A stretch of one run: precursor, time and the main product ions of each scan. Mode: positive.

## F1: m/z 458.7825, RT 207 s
161.001 (601); 188.102 (456); 205.091 (466)
210.121 (689); 232.982 (553); 254.146 (504)
268.108 (495); 295.091 (456); 353.102 (534)
376.440 (466); 417.758 (456); 451.786 (621)
455.920 (514); 458.784 (999)

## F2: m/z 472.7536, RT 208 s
133.086 (628); 167.070 (474); 191.202 (474)
221.139 (999); 239.059 (474); 283.083 (525)
287.686 (463); 306.042 (484); 327.205 (505)
381.014 (556); 389.141 (535); 411.145 (494)
469.757 (597); 470.387 (556)

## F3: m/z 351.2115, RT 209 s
107.088 (222); 112.875 (178); 185.030 (136)
209.147 (133); 230.056 (130); 236.105 (165)
249.054 (143); 266.166 (124); 271.711 (127)
293.139 (146); 335.147 (152); 349.158 (181)
349.202 (149); 351.215 (999)

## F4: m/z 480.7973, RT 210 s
169.054 (950); 189.130 (967); 210.121 (721)
221.134 (737); 266.186 (852); 269.100 (869)
283.110 (737); 299.173 (852); 320.187 (754)
376.185 (704); 435.165 (721); 437.086 (999)
446.199 (754); 467.435 (803)

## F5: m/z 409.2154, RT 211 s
99.040 (398); 165.192 (255); 187.085 (428)
192.042 (398); 229.137 (469); 304.071 (438)
317.951 (367); 329.130 (428); 359.122 (500)
369.124 (235); 369.189 (224); 373.135 (469)
407.164 (408); 407.206 (999)

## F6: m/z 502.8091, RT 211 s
177.128 (553); 268.999 (614); 275.018 (686)
276.151 (602); 277.091 (517); 295.710 (830)
307.133 (553); 317.713 (674); 441.302 (530)
444.120 (734); 473.578 (842); 480.794 (650)
494.288 (999); 500.382 (530)

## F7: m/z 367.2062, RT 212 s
121.013 (827); 188.072 (655); 193.036 (672)
235.989 (758); 243.070 (706); 251.122 (810)
252.132 (810); 280.121 (741); 319.119 (706)
324.335 (655); 351.253 (982); 364.258 (844)
365.151 (723); 365.193 (999)

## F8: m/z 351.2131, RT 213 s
123.047 (171); 155.072 (175); 241.790 (203)
242.977 (164); 251.097 (182); 253.031 (199)
270.221 (178); 289.107 (154); 293.134 (182)
293.207 (175); 329.133 (175); 349.138 (161)
349.198 (255); 351.214 (999)

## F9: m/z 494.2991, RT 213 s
133.083 (451); 221.137 (988); 251.135 (408)
265.158 (483); 280.184 (537); 301.857 (419)
315.005 (473); 406.149 (398); 414.392 (408)
433.954 (451); 462.226 (494); 476.206 (440)
479.172 (483); 494.294 (999)

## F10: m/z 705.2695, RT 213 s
133.064 (182); 137.056 (197); 173.059 (178)
181.048 (999); 187.072 (197); 327.164 (299)
343.105 (757); 348.123 (185); 428.516 (182)
458.047 (216); 532.654 (204); 572.448 (231)
619.121 (197); 678.039 (193)

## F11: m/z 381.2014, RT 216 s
144.080 (512); 205.017 (487); 249.155 (734)
279.023 (427); 291.067 (401); 295.047 (504)
317.217 (675); 322.166 (444); 336.076 (452)
337.786 (418); 338.228 (418); 341.185 (495)
343.922 (410); 381.196 (999)

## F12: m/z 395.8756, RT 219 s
167.093 (271); 177.086 (218); 208.997 (202)
210.120 (251); 238.119 (226); 243.154 (206)
280.154 (206); 309.162 (206); 378.091 (210)
391.878 (218); 393.216 (214); 393.270 (243)
393.868 (562); 395.879 (999)

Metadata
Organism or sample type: Homo sapiens
Acquired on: maXis
Preparation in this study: Moist swabs (50% ethanol), extracted in ethanol-water (1:1); reverse-phase C18 LC, ESI positive, Bruker maXis Impact MS/MS.
Material: skin swab
Data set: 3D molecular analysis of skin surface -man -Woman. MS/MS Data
